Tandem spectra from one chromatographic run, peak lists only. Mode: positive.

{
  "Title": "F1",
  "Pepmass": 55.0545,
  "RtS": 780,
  "msms": [[51.023, 1], [53.003, 19], [53.039, 38], [55.055, 100]]
}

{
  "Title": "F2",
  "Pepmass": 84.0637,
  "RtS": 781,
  "msms": [[54.008, 28], [55.918, 31], [56.050, 100], [61.908, 24]]
}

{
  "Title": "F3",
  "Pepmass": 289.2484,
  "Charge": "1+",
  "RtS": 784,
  "msms": [[52.975, 44], [64.039, 50], [66.092, 57], [72.981, 67], [74.015, 59], [90.976, 100], [92.081, 70], [171.113, 69]]
}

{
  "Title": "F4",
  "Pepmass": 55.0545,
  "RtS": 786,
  "msms": [[51.023, 1], [53.003, 16], [53.039, 36], [55.055, 100]]
}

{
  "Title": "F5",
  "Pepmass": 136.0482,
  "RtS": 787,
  "msms": [[91.054, 100], [117.959, 27], [136.049, 79]]
}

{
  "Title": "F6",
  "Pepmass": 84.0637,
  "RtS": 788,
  "msms": [[56.050, 100], [66.041, 17], [76.871, 18]]
}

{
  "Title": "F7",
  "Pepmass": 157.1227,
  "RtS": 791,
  "msms": [[57.935, 1], [74.938, 23], [90.948, 1], [92.948, 14], [97.101, 3], [105.073, 4], [106.072, 2], [106.077, 2], [110.959, 3], [113.107, 2], [113.964, 2], [115.964, 100], [116.972, 3], [133.975, 47], [134.106, 2], [151.985, 1]]
}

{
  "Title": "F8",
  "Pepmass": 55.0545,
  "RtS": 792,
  "msms": [[51.023, 2], [53.003, 17], [53.039, 41], [55.055, 100]]
}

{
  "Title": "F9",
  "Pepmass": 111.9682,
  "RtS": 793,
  "msms": [[53.939, 2], [57.935, 3], [59.930, 3], [70.942, 92], [70.958, 12], [76.933, 3], [79.997, 3], [80.045, 2], [84.080, 2], [88.004, 8], [88.891, 3], [88.952, 64], [89.002, 76], [97.010, 9], [97.016, 2], [98.007, 100], [106.963, 11], [107.013, 9], [110.025, 11], [111.968, 13]]
}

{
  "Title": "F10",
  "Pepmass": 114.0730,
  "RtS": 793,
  "msms": [[71.029, 1], [72.081, 2], [72.937, 100], [73.047, 4], [86.071, 4], [90.948, 53], [91.057, 15], [104.082, 1], [108.958, 12]]
}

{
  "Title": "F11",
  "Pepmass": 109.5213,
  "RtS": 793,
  "msms": [[72.937, 4], [77.999, 4], [86.006, 3], [87.004, 100], [90.948, 3], [96.009, 29]]
}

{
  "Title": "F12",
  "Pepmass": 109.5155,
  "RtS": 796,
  "msms": [[72.937, 3], [77.999, 5], [86.006, 3], [87.004, 100], [90.948, 3], [96.009, 19]]
}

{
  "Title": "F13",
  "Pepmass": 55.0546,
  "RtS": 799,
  "msms": [[51.023, 1], [53.003, 18], [53.039, 42], [55.055, 100]]
}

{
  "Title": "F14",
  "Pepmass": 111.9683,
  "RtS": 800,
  "msms": [[59.931, 4], [70.942, 89], [70.991, 1], [76.933, 1], [79.997, 5], [84.081, 1], [88.004, 8], [88.952, 57], [89.002, 76], [97.009, 7], [98.007, 100], [99.009, 1], [106.963, 14], [107.013, 12], [110.025, 6], [111.968, 10]]
}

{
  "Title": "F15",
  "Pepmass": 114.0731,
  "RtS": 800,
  "msms": [[72.937, 100], [73.047, 2], [86.071, 2], [90.948, 45], [91.057, 7], [108.958, 8]]
}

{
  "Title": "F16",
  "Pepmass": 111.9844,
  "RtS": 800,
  "msms": [[53.939, 1], [55.935, 2], [59.930, 3], [70.942, 84], [79.996, 3], [80.074, 1], [80.915, 1], [84.081, 2], [88.004, 5], [88.952, 53], [89.002, 79], [97.010, 7], [98.007, 100], [99.009, 1], [104.952, 1], [106.015, 1], [106.963, 16], [107.013, 14], [110.025, 6]]
}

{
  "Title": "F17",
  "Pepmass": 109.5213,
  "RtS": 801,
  "msms": [[72.937, 4], [77.999, 3], [86.006, 3], [87.004, 100], [90.948, 3], [96.009, 30]]
}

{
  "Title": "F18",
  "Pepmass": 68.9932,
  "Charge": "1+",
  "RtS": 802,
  "msms": [[50.815, 24], [50.850, 28], [53.002, 100], [55.935, 65]]
}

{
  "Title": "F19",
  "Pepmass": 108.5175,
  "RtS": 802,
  "msms": [[53.039, 2], [67.054, 9], [67.935, 5], [70.942, 3], [77.001, 4], [81.034, 2], [81.045, 3], [81.070, 4], [85.007, 11], [86.006, 100], [88.952, 3], [94.012, 3], [95.012, 29], [106.963, 2]]
}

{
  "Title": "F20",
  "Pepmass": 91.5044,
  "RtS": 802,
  "msms": [[50.015, 4], [52.019, 100], [59.931, 2], [64.018, 3], [65.026, 10], [65.039, 4], [66.021, 4], [70.029, 1], [84.081, 1], [89.002, 2]]
}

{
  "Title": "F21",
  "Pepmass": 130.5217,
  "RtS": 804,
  "msms": [[68.993, 1], [70.942, 1], [71.929, 2], [71.940, 1], [72.937, 2], [77.998, 5], [84.044, 4], [84.081, 4], [87.004, 100], [88.075, 1], [90.948, 2], [94.012, 1], [96.009, 21], [105.015, 1], [107.950, 1], [108.027, 4], [113.964, 27], [125.961, 2]]
}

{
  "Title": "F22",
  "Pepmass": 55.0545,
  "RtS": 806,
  "msms": [[51.023, 2], [53.003, 17], [53.039, 35], [55.055, 100]]
}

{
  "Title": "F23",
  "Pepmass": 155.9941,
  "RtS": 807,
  "msms": [[59.031, 1], [72.937, 27], [73.938, 12], [77.042, 9], [81.000, 2], [87.062, 2], [90.948, 14], [91.948, 7], [93.037, 7], [105.073, 100], [108.958, 4], [109.959, 2], [113.964, 34], [114.966, 29], [115.094, 2], [121.068, 4], [123.083, 4], [128.089, 2], [131.974, 19], [132.976, 23], [133.104, 33], [147.120, 1]]
}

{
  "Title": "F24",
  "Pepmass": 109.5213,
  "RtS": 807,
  "msms": [[72.937, 4], [77.998, 4], [86.006, 4], [87.004, 100], [90.948, 3], [96.009, 30], [105.015, 1]]
}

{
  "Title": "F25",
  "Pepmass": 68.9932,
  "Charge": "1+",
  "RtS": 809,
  "msms": [[53.002, 100], [55.935, 95], [57.696, 31]]
}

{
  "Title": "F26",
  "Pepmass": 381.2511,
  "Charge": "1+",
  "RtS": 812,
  "msms": [[58.948, 3], [115.905, 3], [126.879, 3], [135.962, 3], [142.027, 21], [184.072, 5], [240.232, 11], [323.246, 27], [381.251, 100]]
}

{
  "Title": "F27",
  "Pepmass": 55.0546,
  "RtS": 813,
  "msms": [[51.023, 2], [53.003, 17], [53.039, 35], [55.055, 100]]
}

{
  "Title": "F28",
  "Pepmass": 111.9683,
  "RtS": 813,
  "msms": [[55.935, 1], [57.935, 1], [59.930, 3], [70.942, 43], [79.997, 1], [84.081, 1], [88.004, 7], [88.952, 28], [89.002, 88], [97.010, 8], [98.007, 100], [104.952, 2], [106.015, 1], [106.963, 8], [107.013, 12], [110.025, 6], [111.968, 6]]
}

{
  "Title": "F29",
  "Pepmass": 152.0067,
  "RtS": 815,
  "msms": [[57.968, 3], [71.929, 5], [75.974, 3], [82.065, 3], [87.073, 3], [88.005, 6], [92.026, 4], [92.082, 4], [97.010, 4], [109.008, 3], [110.060, 100], [113.137, 3], [128.974, 6], [134.060, 5], [146.974, 5]]
}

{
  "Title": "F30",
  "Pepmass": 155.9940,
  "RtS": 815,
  "msms": [[59.031, 2], [62.990, 2], [72.937, 13], [73.938, 5], [77.042, 9], [81.000, 2], [87.062, 3], [90.948, 8], [91.948, 3], [93.037, 6], [105.073, 100], [108.958, 2], [113.964, 16], [114.966, 14], [115.094, 2], [121.068, 4], [123.084, 3], [128.089, 2], [131.974, 10], [132.976, 10], [133.104, 34], [147.120, 2]]
}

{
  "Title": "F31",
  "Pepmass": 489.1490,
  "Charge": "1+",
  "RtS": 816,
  "msms": [[62.982, 26], [86.097, 8], [97.880, 4], [125.000, 4], [184.073, 95], [267.060, 100], [267.087, 8], [372.335, 4], [401.163, 4]]
}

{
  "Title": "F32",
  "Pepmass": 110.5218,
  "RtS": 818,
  "msms": [[72.937, 5], [77.999, 4], [78.999, 1], [87.004, 100], [88.004, 24], [90.948, 4], [96.009, 28], [97.009, 35], [106.015, 5], [108.027, 2], [108.958, 2]]
}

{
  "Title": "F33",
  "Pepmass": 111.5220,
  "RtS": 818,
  "msms": [[55.055, 3], [57.935, 5], [59.931, 2], [69.070, 2], [70.065, 1], [70.942, 29], [78.999, 3], [79.996, 3], [84.081, 1], [88.004, 86], [88.952, 19], [89.002, 65], [97.010, 100], [98.007, 75], [100.011, 1], [102.956, 1], [106.015, 10], [106.963, 5], [107.012, 9], [109.028, 5]]
}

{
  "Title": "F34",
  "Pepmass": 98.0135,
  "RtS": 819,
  "msms": [[55.935, 8], [56.942, 37], [72.937, 67], [87.004, 100], [90.948, 23], [96.009, 43]]
}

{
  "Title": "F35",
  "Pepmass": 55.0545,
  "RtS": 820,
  "msms": [[51.023, 3], [53.003, 18], [53.039, 38], [55.055, 100]]
}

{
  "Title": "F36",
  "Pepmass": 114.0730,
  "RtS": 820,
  "msms": [[72.081, 2], [72.937, 100], [73.047, 4], [86.071, 5], [90.948, 47], [91.057, 14], [104.082, 1], [108.958, 9]]
}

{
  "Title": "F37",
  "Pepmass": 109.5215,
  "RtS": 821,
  "msms": [[72.937, 4], [77.999, 3], [86.006, 4], [87.004, 100], [90.948, 3], [95.012, 1], [96.009, 28]]
}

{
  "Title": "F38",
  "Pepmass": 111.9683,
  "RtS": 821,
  "msms": [[55.935, 1], [59.931, 2], [70.942, 28], [79.996, 2], [88.004, 6], [88.952, 16], [89.002, 84], [97.010, 7], [98.007, 100], [104.952, 1], [106.963, 4], [107.012, 14], [110.025, 6], [111.968, 3]]
}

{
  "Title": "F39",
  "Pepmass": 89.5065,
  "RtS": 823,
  "msms": [[55.055, 2], [55.935, 10], [61.029, 2], [71.929, 2], [71.940, 2], [72.044, 4], [72.081, 12], [72.937, 53], [73.938, 2], [74.998, 5], [77.999, 5], [84.003, 4], [87.004, 100]]
}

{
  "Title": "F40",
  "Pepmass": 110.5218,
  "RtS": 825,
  "msms": [[57.935, 1], [72.937, 5], [77.998, 4], [78.999, 1], [87.004, 100], [88.004, 31], [90.948, 4], [96.009, 27], [97.010, 45], [106.015, 7], [108.027, 3], [108.958, 2]]
}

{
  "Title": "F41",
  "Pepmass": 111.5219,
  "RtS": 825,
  "msms": [[55.055, 2], [57.935, 3], [59.930, 2], [69.070, 2], [70.065, 2], [70.942, 16], [78.999, 1], [79.997, 3], [84.081, 2], [88.004, 90], [88.952, 9], [88.969, 1], [89.002, 70], [95.012, 1], [97.010, 100], [98.007, 87], [100.011, 1], [102.956, 2], [106.015, 13], [106.963, 2], [107.013, 9], [109.028, 7]]
}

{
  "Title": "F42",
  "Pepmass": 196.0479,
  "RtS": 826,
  "msms": [[57.070, 2], [72.937, 11], [90.948, 5], [108.958, 1], [110.104, 2], [112.084, 1], [113.964, 100], [131.974, 57], [149.984, 1], [150.136, 1], [154.990, 4], [168.146, 1], [174.021, 4]]
}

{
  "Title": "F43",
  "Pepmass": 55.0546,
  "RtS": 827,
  "msms": [[51.023, 2], [53.003, 20], [53.039, 33], [55.055, 100]]
}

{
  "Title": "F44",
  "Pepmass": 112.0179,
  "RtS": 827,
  "msms": [[59.931, 3], [70.065, 1], [70.942, 17], [79.996, 2], [88.004, 6], [88.952, 10], [89.002, 87], [97.010, 9], [98.007, 100], [101.012, 1], [104.008, 1], [106.963, 2], [107.013, 12], [110.026, 9]]
}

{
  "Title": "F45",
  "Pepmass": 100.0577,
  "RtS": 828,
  "msms": [[55.055, 4], [56.050, 2], [59.031, 13], [59.049, 2], [61.011, 13], [62.990, 8], [72.081, 2], [75.026, 14], [77.005, 3], [77.042, 100], [79.021, 22], [81.000, 9], [83.086, 2], [88.004, 4], [89.002, 4], [93.037, 44], [95.016, 6], [95.052, 2], [96.995, 4], [97.009, 5], [98.007, 6], [100.058, 16]]
}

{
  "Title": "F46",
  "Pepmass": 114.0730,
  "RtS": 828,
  "msms": [[55.934, 1], [72.081, 4], [72.937, 100], [73.047, 6], [86.071, 8], [90.948, 57], [91.000, 1], [91.057, 28], [100.006, 1], [104.082, 2], [108.958, 13]]
}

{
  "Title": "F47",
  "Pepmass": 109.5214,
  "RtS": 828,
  "msms": [[67.054, 1], [72.937, 4], [77.999, 4], [86.006, 4], [87.004, 100], [90.948, 3], [96.009, 29]]
}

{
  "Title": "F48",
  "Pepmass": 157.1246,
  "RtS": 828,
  "msms": [[57.935, 1], [74.938, 25], [77.042, 3], [78.041, 2], [92.948, 15], [93.036, 1], [105.073, 17], [106.072, 11], [106.077, 8], [110.959, 3], [113.108, 2], [113.964, 1], [115.964, 100], [116.972, 2], [133.104, 3], [133.975, 47], [134.108, 9]]
}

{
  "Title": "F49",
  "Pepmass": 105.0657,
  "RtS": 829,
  "msms": [[53.039, 17], [79.054, 100], [95.049, 29], [103.054, 61]]
}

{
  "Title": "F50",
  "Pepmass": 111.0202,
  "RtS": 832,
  "msms": [[55.054, 2], [57.935, 3], [69.070, 1], [78.999, 2], [83.049, 2], [87.004, 5], [88.004, 67], [94.005, 1], [96.009, 2], [97.010, 100], [102.956, 1], [106.015, 15], [109.028, 3]]
}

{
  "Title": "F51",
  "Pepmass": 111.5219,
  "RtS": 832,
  "msms": [[55.055, 3], [57.935, 4], [59.930, 2], [69.070, 2], [70.065, 4], [70.942, 10], [78.999, 3], [79.996, 2], [83.049, 2], [84.081, 2], [88.004, 91], [88.952, 5], [89.002, 68], [97.010, 100], [98.007, 82], [106.015, 13], [107.013, 9], [109.028, 5]]
}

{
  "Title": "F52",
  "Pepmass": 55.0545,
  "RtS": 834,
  "msms": [[50.407, 1], [51.023, 2], [53.003, 20], [53.039, 38], [55.055, 100]]
}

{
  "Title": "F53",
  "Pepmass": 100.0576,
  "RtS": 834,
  "msms": [[55.055, 3], [56.050, 1], [58.065, 2], [59.031, 16], [61.011, 13], [62.990, 7], [72.081, 2], [75.026, 13], [77.006, 3], [77.042, 100], [79.021, 22], [81.000, 9], [83.085, 2], [88.004, 2], [89.002, 2], [93.037, 42], [95.016, 8], [95.052, 2], [96.995, 5], [97.010, 3], [98.007, 3], [100.058, 18]]
}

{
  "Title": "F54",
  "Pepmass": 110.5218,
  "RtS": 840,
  "msms": [[57.935, 2], [68.050, 1], [68.993, 1], [69.045, 1], [70.065, 4], [72.937, 4], [77.998, 3], [78.999, 2], [84.081, 1], [87.004, 100], [88.004, 52], [90.948, 3], [93.004, 1], [94.065, 1], [96.009, 25], [97.010, 80], [106.015, 11], [108.028, 3], [108.958, 2]]
}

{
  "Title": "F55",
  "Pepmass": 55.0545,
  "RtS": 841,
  "msms": [[53.003, 22], [53.039, 38], [55.055, 100]]
}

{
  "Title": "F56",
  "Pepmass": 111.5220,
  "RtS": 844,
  "msms": [[57.935, 5], [68.050, 3], [69.070, 2], [70.065, 15], [70.942, 7], [71.060, 4], [78.999, 2], [79.997, 3], [84.081, 2], [85.076, 3], [88.004, 87], [88.952, 3], [89.002, 66], [94.065, 2], [95.060, 3], [97.010, 100], [98.007, 78], [100.011, 2], [102.956, 2], [106.015, 12], [107.012, 7], [109.027, 6]]
}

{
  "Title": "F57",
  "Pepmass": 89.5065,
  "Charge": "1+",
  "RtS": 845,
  "msms": [[55.935, 10], [68.994, 2], [70.065, 2], [71.929, 5], [71.940, 3], [72.044, 4], [72.081, 14], [72.937, 52], [74.998, 5], [77.999, 3], [87.004, 100]]
}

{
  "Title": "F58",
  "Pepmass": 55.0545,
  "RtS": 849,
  "msms": [[53.003, 12], [53.039, 31], [55.055, 100]]
}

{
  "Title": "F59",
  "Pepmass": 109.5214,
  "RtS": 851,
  "msms": [[67.054, 1], [68.050, 3], [69.045, 3], [72.937, 3], [77.999, 4], [82.065, 1], [86.006, 4], [87.004, 100], [90.948, 3], [96.009, 23]]
}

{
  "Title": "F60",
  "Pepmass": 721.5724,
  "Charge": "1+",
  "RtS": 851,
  "msms": [[184.073, 16], [185.077, 2], [193.186, 1], [223.235, 1], [240.065, 1], [337.235, 12], [359.437, 1], [397.954, 1], [440.867, 1], [721.573, 100]]
}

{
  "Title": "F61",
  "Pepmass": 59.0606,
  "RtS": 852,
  "msms": [[51.262, 2], [51.568, 2], [53.041, 2], [59.061, 100]]
}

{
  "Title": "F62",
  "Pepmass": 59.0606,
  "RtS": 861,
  "msms": [[57.053, 2], [59.061, 100]]
}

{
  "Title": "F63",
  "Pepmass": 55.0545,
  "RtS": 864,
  "msms": [[51.622, 9], [53.003, 18], [53.039, 33], [55.055, 100]]
}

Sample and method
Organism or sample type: Homo sapiens
Method: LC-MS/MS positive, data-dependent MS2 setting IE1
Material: saliva
Study: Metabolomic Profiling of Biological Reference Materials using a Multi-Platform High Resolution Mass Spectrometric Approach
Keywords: Metabolomics, Biofluid
Accession: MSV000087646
